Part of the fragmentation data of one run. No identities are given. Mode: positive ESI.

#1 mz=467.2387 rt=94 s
over 60%: 467.2371
5 to 25%: 160.0758 / 148.0767 / 465.1842 / 105.0337
up to 5%: 177.0545 / 127.0394 / 135.1169 / 229.0863 / 443.0271 / 251.0324 / 407.0343 / 465.2332 / 178.0862 / 205.1362 / 286.1031 / 397.1168 / 422.1510 / 202.0877 / 246.8861 / 288.0524 / 465.1190 / 79.0530 / 441.1232 / 97.0301 / 186.0737 / 454.4402 / 197.0683 / 216.1195 / 242.1169 / 255.1130 / 259.0977 / 315.9779 / 322.1209 / 464.1519 / 249.1039

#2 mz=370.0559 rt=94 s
over 60%: 177.0533
25 to 60%: 147.0427 / 145.0267
5 to 25%: 105.0329 / 178.0597 / 148.0504 / 179.0294 / 117.0322 / 163.0413 / 179.0004 / 215.0265 / 153.1296 / 267.0020
up to 5%: 248.9921 / 150.9928 / 177.0049 / 279.0260 / 368.1599 / 249.0685 / 230.9822 / 255.0483 / 282.0338 / 115.9631 / 135.0446 / 153.0075 / 209.0367 / 290.9918 / 325.0247 / 149.0628 / 173.0047 / 179.0552 / 196.0139 / 232.0466 / 260.0496 / 334.1660 / 156.9809

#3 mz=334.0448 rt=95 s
over 60%: 105.0330
5 to 25%: 297.0599 / 334.0464
up to 5%: 123.0429 / 106.0353 / 279.0489 / 149.0591 / 197.0104 / 248.9895 / 215.0203 / 285.0108 / 298.0624 / 147.0283 / 267.0017 / 193.0342 / 101.0244 / 95.0479 / 165.0373 / 177.0051 / 205.0049 / 309.0139 / 239.0160 / 327.0310 / 104.9890 / 315.0707 / 224.9896 / 269.0187 / 160.9863

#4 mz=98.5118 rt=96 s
over 60%: 98.5101
25 to 60%: 87.0032

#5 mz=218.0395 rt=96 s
over 60%: 105.0327
5 to 25%: 106.0368 / 98.9730 / 161.0125 / 205.0617 / 195.0035
up to 5%: 158.9964 / 203.0470 / 208.9943 / 190.0251 / 202.9829 / 162.9564 / 215.0248 / 160.9830 / 177.0157 / 196.0290 / 183.0528 / 189.1206 / 193.0081 / 216.0639 / 169.0011 / 206.9818 / 126.9914 / 166.0000 / 86.9787 / 189.1603 / 163.0719 / 188.1520 / 197.0149 / 194.0085

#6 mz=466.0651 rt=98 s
over 60%: 177.0541 / 443.0489
25 to 60%: 287.0421 / 399.0550
5 to 25%: 461.0589 / 137.0236 / 425.0458 / 466.0716 / 297.0622 / 305.0462 / 449.1250 / 202.1112 / 127.0470 / 329.0599 / 177.0124 / 409.0887 / 360.9455 / 145.0209 / 363.9084 / 427.1617 / 181.0434 / 277.0839 / 117.0338 / 89.0396 / 230.9791 / 301.1280 / 313.0852 / 426.0302 / 149.0605 / 183.0206 / 383.0786 / 311.0399 / 353.0604 / 85.0272 / 144.9905 / 206.0505

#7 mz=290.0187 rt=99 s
over 60%: 285.0117
25 to 60%: 266.9996
5 to 25%: 229.0883 / 224.9901 / 174.9945 / 268.0034 / 248.9859 / 124.9899 / 132.9816 / 177.0077 / 116.9852 / 243.0995 / 150.9916 / 161.0119 / 177.0570 / 114.9740 / 206.9793 / 211.1083 / 190.9856 / 286.0051
up to 5%: 142.0880 / 91.0470 / 156.9803 / 173.9741 / 192.9954 / 143.0006 / 158.9972 / 151.0783 / 208.1140 / 272.0382 / 158.0706 / 202.9874 / 98.9778 / 151.9676 / 173.0112 / 231.9787

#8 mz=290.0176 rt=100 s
over 60%: 285.0129 / 267.0032
25 to 60%: 229.0876 / 248.9890
5 to 25%: 290.0189 / 132.9790 / 174.9951 / 114.9694 / 169.0039 / 150.9886 / 177.0079 / 161.0132 / 224.9955 / 220.9974 / 178.0138 / 153.0065 / 143.0181 / 227.0005 / 175.9654 / 192.9927 / 251.0628 / 98.9744 / 125.9918 / 269.0882 / 285.0636 / 158.0694 / 266.9646 / 208.9982 / 230.0780 / 283.1420 / 230.9775 / 186.9874 / 211.0152 / 214.0728
up to 5%: 169.0510 / 213.0580

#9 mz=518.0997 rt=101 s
over 60%: 177.0547
25 to 60%: 145.0263
5 to 25%: 445.0394 / 117.0321 / 446.0415 / 415.0320 / 178.0563 / 515.2015 / 229.0958 / 475.0558 / 457.0447 / 146.0296 / 463.0526 / 318.0790 / 387.0352 / 405.1056 / 498.4567 / 226.8119 / 443.0490 / 222.1063 / 316.0547
up to 5%: 89.0421 / 487.0512 / 215.0387 / 259.0922 / 425.0041 / 473.1609 / 413.1556 / 262.9389 / 427.0335 / 505.0861 / 369.0285 / 318.0312 / 109.0299 / 200.0256 / 354.0667

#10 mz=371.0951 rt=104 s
over 60%: 371.0931
5 to 25%: 271.0415 / 127.0401 / 126.9991 / 177.0537 / 121.0668 / 207.0725
up to 5%: 177.0078 / 356.8815 / 332.7002 / 354.8817 / 300.0793 / 84.0558 / 117.0232 / 128.0445 / 274.0857 / 273.0498 / 354.8525 / 223.0085 / 265.0914 / 281.0566 / 285.0807 / 351.1053 / 145.0367 / 192.8320 / 270.9961 / 303.0787 / 107.0389 / 136.0484 / 303.1005 / 189.0487 / 297.1083 / 319.0659 / 347.0251 / 358.8653 / 85.0222

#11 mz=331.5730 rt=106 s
over 60%: 320.0656
25 to 60%: 177.0567 / 311.0579 / 121.0280 / 243.0118 / 149.0588
5 to 25%: 254.0484 / 227.0274 / 283.0537 / 279.0056 / 225.0053 / 173.0262 / 239.0612 / 319.0435 / 313.0698 / 103.0466 / 258.0567 / 320.0982 / 260.9211 / 177.0042 / 174.9877 / 137.0667 / 232.9746 / 295.0146 / 97.0262 / 216.0381 / 265.7321 / 76.0227 / 280.1001 / 163.0389 / 181.0585 / 228.7777 / 239.0311 / 248.9879 / 275.9055 / 212.0439

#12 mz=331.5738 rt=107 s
over 60%: 320.0624
25 to 60%: 311.0649 / 149.0602 / 321.0711
5 to 25%: 105.0328 / 287.0600 / 124.0759 / 267.0050 / 311.2383 / 261.0277 / 212.9775 / 163.0340 / 177.0530 / 95.0830 / 204.9597 / 312.0776 / 243.0177 / 133.0342 / 237.0390 / 250.0761 / 323.6779 / 124.0471 / 285.0054 / 300.1181 / 174.0273 / 254.0429 / 325.0446 / 329.4018 / 287.0039 / 179.0262 / 214.0743 / 310.0408 / 211.0091 / 231.0258 / 319.0468 / 195.0193

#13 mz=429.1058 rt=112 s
over 60%: 315.1119 / 271.1215
5 to 25%: 207.0453 / 253.1155 / 297.1090 / 193.0834 / 427.1448 / 317.1034 / 254.1136 / 289.1293 / 343.1082 / 339.1302 / 221.0701 / 371.4587 / 159.0274 / 259.0823 / 187.0267 / 189.0899 / 367.0752 / 281.0048 / 217.0736 / 167.0149 / 214.1320 / 400.0965 / 349.1463 / 177.0443 / 209.0885 / 299.0740 / 124.0751 / 286.7293 / 310.9602 / 413.1476 / 87.0087 / 154.0855 / 189.0423 / 312.7882

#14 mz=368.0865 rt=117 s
over 60%: 145.0499 / 127.0382 / 231.0519 / 83.0488 / 271.0435 / 322.1050
25 to 60%: 109.0279 / 331.1016 / 268.0342 / 85.0272 / 147.0438 / 327.0995 / 249.0543 / 289.0545 / 159.0273 / 237.0254 / 259.0336 / 101.0590
5 to 25%: 145.0266 / 105.0164 / 201.0101 / 250.0672 / 227.0517 / 343.0738 / 141.0183 / 243.0159 / 318.0690 / 321.0490 / 207.0679 / 175.0288 / 99.0427 / 270.0699 / 183.8315 / 232.0558 / 301.0593 / 130.0704

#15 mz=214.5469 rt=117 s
over 60%: 83.0494
25 to 60%: 177.0078 / 134.9975 / 127.0392 / 84.0508 / 98.9778 / 116.9836 / 191.0193
5 to 25%: 173.0127 / 160.9702 / 84.9561 / 143.9966 / 146.9980 / 153.0159 / 179.0562 / 201.0070 / 203.0179 / 140.9843 / 200.9683 / 85.9690 / 99.0448 / 178.0332 / 193.0367 / 107.0850 / 204.9704 / 130.9963 / 174.9835 / 161.0404 / 179.0121 / 110.9719 / 125.9869 / 212.9643 / 180.9959 / 195.0015 / 162.0047 / 202.9919

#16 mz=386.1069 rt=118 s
over 60%: 120.0451 / 138.0542
25 to 60%: 207.0675 / 177.0524 / 282.0970
5 to 25%: 127.0400 / 350.0708 / 210.0521 / 139.0587 / 344.0320 / 225.1504 / 85.0303 / 264.0897 / 180.0680 / 228.0690 / 386.1059 / 366.2214 / 223.1349 / 130.0798 / 340.0187 / 145.0460 / 97.0283 / 121.0458 / 223.9982 / 302.0661 / 355.0601 / 164.9918 / 223.0641 / 240.0831 / 349.1390 / 216.1524 / 249.0583 / 103.0394 / 122.0490 / 129.0589 / 135.0601

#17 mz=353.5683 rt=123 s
over 60%: 342.0603 / 303.0506 / 333.0519
25 to 60%: 304.0504
5 to 25%: 237.0297 / 324.0436 / 219.0141 / 343.0620 / 332.8178 / 110.9745 / 272.0802 / 204.0606 / 332.8575 / 105.0335 / 143.1180 / 223.0846 / 253.2296 / 130.0919 / 194.0759 / 201.0036 / 174.9936 / 300.9176 / 232.9869 / 235.9910 / 320.0602 / 109.0253 / 249.0734 / 317.1143 / 192.0325 / 344.0627 / 85.0269 / 137.0529 / 270.0384 / 292.1891 / 343.6690 / 83.0502

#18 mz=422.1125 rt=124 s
over 60%: 313.0950 / 269.1074 / 399.0955
25 to 60%: 295.0846 / 331.1020
5 to 25%: 314.0995 / 175.0942 / 277.0713 / 251.0938 / 311.1169 / 267.0904 / 355.1018 / 400.1024 / 127.0387 / 312.1207 / 287.1155 / 417.1083 / 313.0565 / 303.1136 / 382.1057 / 322.9917 / 285.1036 / 354.0497 / 399.0575 / 319.0761 / 381.0829 / 230.0464 / 275.0356 / 401.1061 / 100.0030 / 344.0841 / 239.0646 / 249.0860 / 296.0911 / 87.0039 / 175.0638

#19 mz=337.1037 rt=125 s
over 60%: 337.1039
5 to 25%: 177.0548 / 145.0260 / 126.0104 / 255.0214 / 288.0957 / 163.0406 / 287.6996 / 330.9422 / 156.0814 / 273.0262 / 312.9270 / 119.0536 / 220.1120 / 105.0815 / 133.0947 / 145.1075 / 221.0845
up to 5%: 253.0383 / 287.0324 / 323.0405 / 325.0315 / 327.1601 / 329.1368 / 251.0377 / 303.0899 / 237.0818 / 135.1144 / 178.0599 / 256.1240 / 263.0004 / 304.0719 / 144.9603 / 193.0435 / 206.0207 / 218.9964

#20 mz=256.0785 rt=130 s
over 60%: 207.1373
25 to 60%: 191.0229 / 98.9742 / 219.0130 / 158.9933 / 256.0769 / 229.0507 / 208.1370
5 to 25%: 177.0045 / 244.9960 / 195.0138 / 147.1193 / 234.9436 / 201.0568 / 227.0667 / 189.0517 / 226.9964 / 202.9907 / 116.9893 / 200.9520 / 156.0893 / 216.8051 / 252.9494 / 145.0891 / 149.0118 / 209.0379 / 119.0842 / 197.0014 / 197.0486 / 121.0756 / 112.9881 / 143.0837 / 173.0120 / 185.9278 / 250.9465 / 144.0836

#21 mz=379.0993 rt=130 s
over 60%: 379.0993
5 to 25%: 335.1076 / 313.1384 / 340.0451 / 329.0662 / 177.0528 / 377.0918 / 180.0826 / 243.0821 / 145.0093 / 188.0711 / 316.2426 / 143.0668 / 214.9533 / 292.0723 / 360.0639 / 278.0457
up to 5%: 182.9681 / 360.0288 / 119.0139 / 147.0286 / 244.0942 / 361.1696 / 110.0314 / 209.0101 / 347.0648 / 187.0611 / 214.0577 / 231.0391 / 135.0228 / 168.1047 / 229.0764 / 277.0181 / 313.0695 / 368.8622 / 373.1326

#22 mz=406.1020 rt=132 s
over 60%: 406.1059
25 to 60%: 377.0531
5 to 25%: 395.0634 / 85.0273 / 325.0746 / 261.0466 / 252.0480 / 384.0670 / 237.0237 / 355.0712 / 177.0600 / 383.0863 / 153.0157 / 161.1022 / 395.0232 / 316.0780 / 109.8584 / 345.0327 / 119.0903 / 187.0462 / 300.9230 / 198.0396 / 341.0180 / 383.3640 / 251.0289 / 278.0389 / 333.1130 / 244.9977 / 298.0191 / 159.0956 / 302.1153 / 327.0159 / 147.0646 / 297.0243 / 303.0777 / 314.0853

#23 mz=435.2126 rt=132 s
over 60%: 435.2156
25 to 60%: 160.0748 / 242.1168
5 to 25%: 129.0550 / 85.0294 / 83.0492 / 393.1580 / 325.0677 / 149.0983 / 191.1147 / 148.0748 / 170.0508 / 256.0888 / 414.0775 / 205.9997 / 169.0533 / 368.8828 / 147.0623 / 245.1090 / 290.2267 / 103.0360 / 161.0881 / 169.1037 / 315.1143 / 429.1954 / 319.0446 / 351.0866 / 121.0988 / 208.0212 / 268.0328 / 177.0179 / 211.0606 / 322.0449 / 362.1210 / 416.1080 / 111.0776

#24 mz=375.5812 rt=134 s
over 60%: 347.0739 / 364.0777 / 355.0667
25 to 60%: 332.0541 / 237.0283
5 to 25%: 364.0429 / 239.0367 / 363.0538 / 261.0402 / 333.0587 / 345.0552 / 127.0413 / 158.9996 / 316.0508 / 231.0164 / 98.9784 / 212.0206 / 303.0406 / 356.0652 / 163.0719 / 327.0437 / 215.0226 / 320.9972 / 331.9812 / 201.0090 / 296.0490 / 270.0330 / 305.9208 / 216.0206 / 226.8666 / 365.0776 / 121.0291 / 193.1270 / 224.9965 / 280.9966 / 283.0249

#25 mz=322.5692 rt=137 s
over 60%: 320.0684 / 313.0674
25 to 60%: 311.0597 / 254.0408 / 283.0624 / 98.9748
5 to 25%: 281.0784 / 295.0670 / 245.0322 / 303.0766 / 237.0356 / 187.0357 / 248.0417 / 314.0795 / 200.0227 / 273.0606 / 147.0446 / 216.0384 / 148.0509 / 186.0262 / 251.1107 / 271.0211 / 209.0179 / 246.0326 / 163.1129 / 191.0345 / 110.9762 / 179.0064 / 197.0510 / 284.0631 / 85.0285 / 275.0211 / 319.9973 / 256.0727 / 260.0404 / 266.0541

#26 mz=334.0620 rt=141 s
over 60%: 334.0622 / 149.0572
5 to 25%: 153.1322 / 105.0318 / 179.0338 / 251.0978 / 309.0615 / 145.0250 / 284.0318 / 201.9794 / 316.0913 / 185.9955 / 315.1406 / 85.0271 / 318.2635 / 202.1043 / 157.0063 / 163.1476 / 219.0242 / 266.0283 / 276.0414 / 314.9360 / 224.0184 / 332.0475 / 135.0559 / 171.1334 / 325.2766 / 223.0620 / 238.0346 / 291.9753 / 304.0272 / 331.0323 / 329.9919 / 204.9983 / 221.1444 / 273.0621

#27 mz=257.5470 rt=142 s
over 60%: 229.0451 / 254.0422
25 to 60%: 205.0515 / 213.0544 / 217.0533 / 218.0139 / 252.9441
5 to 25%: 219.0189 / 238.0637 / 231.0692 / 95.0855 / 177.0555 / 189.0540 / 209.0290 / 211.0620 / 199.0736 / 180.9951 / 233.0326 / 236.0296 / 255.0372 / 186.0762 / 230.0491 / 142.9988 / 194.0196 / 237.0172 / 189.0730 / 227.0260 / 240.9793 / 245.0358 / 159.0805 / 202.0213 / 212.9925 / 214.0580 / 244.0656 / 95.0532 / 145.0647

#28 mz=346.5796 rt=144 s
over 60%: 287.0544
25 to 60%: 288.0662
5 to 25%: 335.0729 / 177.0540 / 266.0423 / 326.0689 / 81.0338 / 189.1305 / 185.0159 / 201.1128 / 330.1170 / 181.0650 / 267.0482 / 303.0111 / 117.0310 / 269.0427 / 234.0428 / 237.0277 / 244.9867 / 160.0016 / 239.0350 / 110.9743 / 158.9676 / 214.1195 / 289.0040 / 305.0262 / 241.0770 / 307.0113 / 184.0006 / 244.1750 / 251.0557 / 295.0138 / 163.1361 / 274.9152 / 291.9938 / 317.0580

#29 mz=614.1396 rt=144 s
over 60%: 287.0551
5 to 25%: 379.0332 / 288.0610 / 614.1387 / 361.0236 / 595.1664 / 303.0866 / 449.1070 / 153.0172
up to 5%: 362.0250 / 450.1091 / 303.0540 / 381.0401 / 304.0955 / 331.0988 / 380.0406 / 596.1624 / 343.0136 / 129.0560 / 289.0587 / 487.0544 / 325.0079 / 147.0676 / 85.0330 / 291.0208 / 363.0282 / 345.0977 / 309.0370 / 541.0874 / 177.0513 / 413.1202 / 161.0256 / 271.0118 / 317.0430 / 450.1566 / 460.0792

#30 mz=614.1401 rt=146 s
over 60%: 287.0542
25 to 60%: 467.1022 / 343.0786 / 485.1021 / 379.0262 / 303.0786 / 595.1736 / 614.1430 / 288.0614
5 to 25%: 147.0650 / 195.0277 / 361.0209 / 353.0795 / 303.0083 / 461.1472 / 533.0316 / 344.0815 / 365.0637 / 301.0808 / 417.0508 / 380.0291 / 159.0658 / 449.0721 / 562.8363 / 265.0720 / 319.0505 / 328.0939 / 365.1327 / 462.0144 / 214.0327 / 502.1188 / 525.1476 / 611.2344 / 611.3047 / 142.9976 / 278.0576

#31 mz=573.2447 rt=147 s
over 60%: 573.2513
25 to 60%: 313.0741 / 415.1056 / 283.0634
5 to 25%: 186.0552 / 127.0369 / 177.0540 / 317.0333 / 383.1329 / 175.1101 / 365.0429 / 428.0749 / 325.1259 / 187.1122 / 353.0415 / 475.4514 / 291.0098 / 217.1514 / 322.1511 / 449.1014 / 177.0103 / 361.0144 / 187.0177 / 345.2508 / 537.0149 / 110.0699 / 425.1467 / 571.2647 / 133.0435 / 135.1177 / 147.0437 / 279.0035 / 279.0862 / 295.0686 / 324.0623 / 344.2096

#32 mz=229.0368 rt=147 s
over 60%: 175.0390
25 to 60%: 214.0610 / 213.0580 / 159.0432 / 187.0382 / 186.0648 / 215.0634 / 189.0540 / 85.0264 / 160.9896 / 171.0414 / 147.0384
5 to 25%: 202.9844 / 207.0421 / 176.0426 / 201.1033 / 173.0616 / 131.0514 / 167.0333 / 201.0520 / 211.0693 / 227.0230 / 185.0609 / 201.0014 / 176.0090 / 217.0642 / 220.9926 / 225.0316 / 81.0327 / 198.0616 / 86.0928 / 213.0327 / 218.0568 / 143.0484 / 145.0955 / 172.0536

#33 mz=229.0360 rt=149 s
over 60%: 175.0404 / 213.0561 / 187.0427
25 to 60%: 214.0614 / 145.0638 / 186.9559
5 to 25%: 159.0390 / 173.0628 / 131.0509 / 162.0143 / 185.0680 / 211.0691 / 183.0799 / 133.1039 / 149.0619 / 158.9738 / 169.1135 / 97.0230 / 127.0060 / 101.9872 / 190.9641 / 201.0921 / 133.0638 / 209.0012 / 227.1538 / 133.0270 / 158.9924 / 216.0625 / 144.0043 / 170.0717 / 176.9751 / 199.0382 / 201.0469 / 145.0996 / 200.0494 / 99.0146

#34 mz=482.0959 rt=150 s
over 60%: 482.0963
25 to 60%: 343.0799 / 151.0410 / 301.0725
5 to 25%: 421.0422 / 435.0574 / 313.0676 / 417.0417 / 153.0184 / 445.1179 / 422.0791 / 251.0721 / 410.0969 / 463.1153 / 368.0890 / 385.0859 / 445.0531 / 217.1501 / 480.2585 / 437.0980 / 258.0977 / 374.0931 / 344.0880 / 377.3351 / 152.1102 / 181.2171 / 196.0252 / 373.0944 / 109.0972 / 319.0790 / 328.0510 / 219.0496 / 225.0344 / 282.0449 / 397.0868 / 353.0914

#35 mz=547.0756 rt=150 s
over 60%: 519.0762
25 to 60%: 547.0785 / 337.1039 / 520.0718 / 417.0477 / 465.0744 / 463.1309
5 to 25%: 435.0589 / 526.9977 / 343.0774 / 405.0627 / 501.0702 / 445.1123 / 393.0483 / 177.0613 / 436.0771 / 449.1017 / 173.8154 / 313.0738 / 545.2006 / 205.0510 / 421.0450 / 537.0945 / 431.0667 / 308.9733 / 310.0280 / 342.0714 / 93.0726 / 145.0276 / 545.2443 / 376.1416 / 360.0307 / 535.5133 / 544.0652 / 544.1990 / 203.0413

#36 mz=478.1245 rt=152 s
over 60%: 85.0277 / 478.1221 / 163.0418
25 to 60%: 209.1521 / 207.0265 / 269.0782 / 149.0966 / 291.0314 / 175.0370 / 366.0650 / 227.1590 / 377.0401
5 to 25%: 147.0586 / 413.0705 / 105.0202 / 231.0562 / 277.0349 / 153.0061 / 252.0692 / 359.0435 / 429.0509 / 207.1061 / 289.1331 / 396.0637 / 81.0695 / 309.0276 / 318.1674 / 343.0809 / 389.1093 / 464.0777 / 363.0704 / 395.0692 / 405.0925 / 129.0549 / 294.1768 / 167.1483

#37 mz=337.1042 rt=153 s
over 60%: 337.1035
5 to 25%: 177.0567 / 276.0599 / 329.0681 / 220.9935 / 329.0493 / 274.0797 / 219.0135 / 251.0345 / 164.0661 / 335.1465 / 185.0487
up to 5%: 118.0562 / 295.0296 / 297.8880 / 178.0459 / 206.9828 / 259.0082 / 321.1046 / 195.9989 / 295.0634 / 161.1308 / 294.9205 / 306.9874 / 117.0324 / 142.9982 / 177.0121 / 189.0048 / 141.9878 / 175.0341 / 178.0872 / 131.0523 / 147.0493 / 227.0776 / 247.0497 / 220.0538

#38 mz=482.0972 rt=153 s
over 60%: 467.0936 / 343.0835 / 367.0857 / 473.0863 / 482.0975 / 127.0379 / 464.0850 / 175.0366 / 409.0883
25 to 60%: 417.0495 / 447.0585 / 81.0309 / 193.1193 / 365.0680 / 393.1023 / 395.0676 / 422.0744 / 435.0609 / 375.0831 / 445.1166 / 97.0295 / 222.1110 / 285.2020 / 298.0490 / 367.0537 / 413.0681 / 259.0732 / 137.0258 / 207.0701 / 426.0704 / 437.0964 / 276.0447 / 462.2409 / 147.0277 / 217.0413 / 271.0772

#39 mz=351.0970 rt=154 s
over 60%: 328.0817
25 to 60%: 273.0736 / 319.0790 / 127.0369
5 to 25%: 153.0161 / 310.0764 / 237.0280 / 329.0850 / 311.0783 / 301.0732 / 231.0503 / 201.0016 / 326.0711 / 158.9946 / 331.0954 / 203.0171 / 87.0067 / 335.1075 / 142.9911
up to 5%: 246.0428 / 347.0560 / 215.0270 / 291.0418 / 116.9957 / 214.0925 / 161.0110 / 318.9997 / 206.0328 / 349.1410 / 105.0135 / 207.0626 / 340.0894 / 133.0608 / 225.1721 / 149.0518 / 219.0120

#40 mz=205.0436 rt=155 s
over 60%: 205.0446
25 to 60%: 171.0481
5 to 25%: 105.0701 / 131.0030 / 175.0402 / 180.9811 / 142.9659 / 177.1202 / 183.0474 / 79.0493 / 196.9955 / 116.9856 / 99.0277 / 192.0196 / 135.0436 / 158.9977 / 164.0453 / 177.0029 / 195.0083 / 189.0936 / 197.0519 / 112.9929 / 148.0467 / 161.0073 / 201.0085 / 85.0322 / 202.9854 / 179.0406

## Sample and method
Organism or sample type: Citrus sinensis
Acquired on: maXis 4G
Preparation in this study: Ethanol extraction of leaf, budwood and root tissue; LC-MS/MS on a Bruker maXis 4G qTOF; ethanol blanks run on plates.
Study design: Ethanol extracts of sweet orange (Citrus sinensis) trees from Florida orchards were profiled by LC-MS to study citrus greening (HLB). Trees classed as survivors, sick or non-survivors were sampled across groves, rootstocks and scions, in leaf, budwood and root tissue over two years.
Material: Leaf
Strain: Hamlin scion
Extract: ethanol
Study: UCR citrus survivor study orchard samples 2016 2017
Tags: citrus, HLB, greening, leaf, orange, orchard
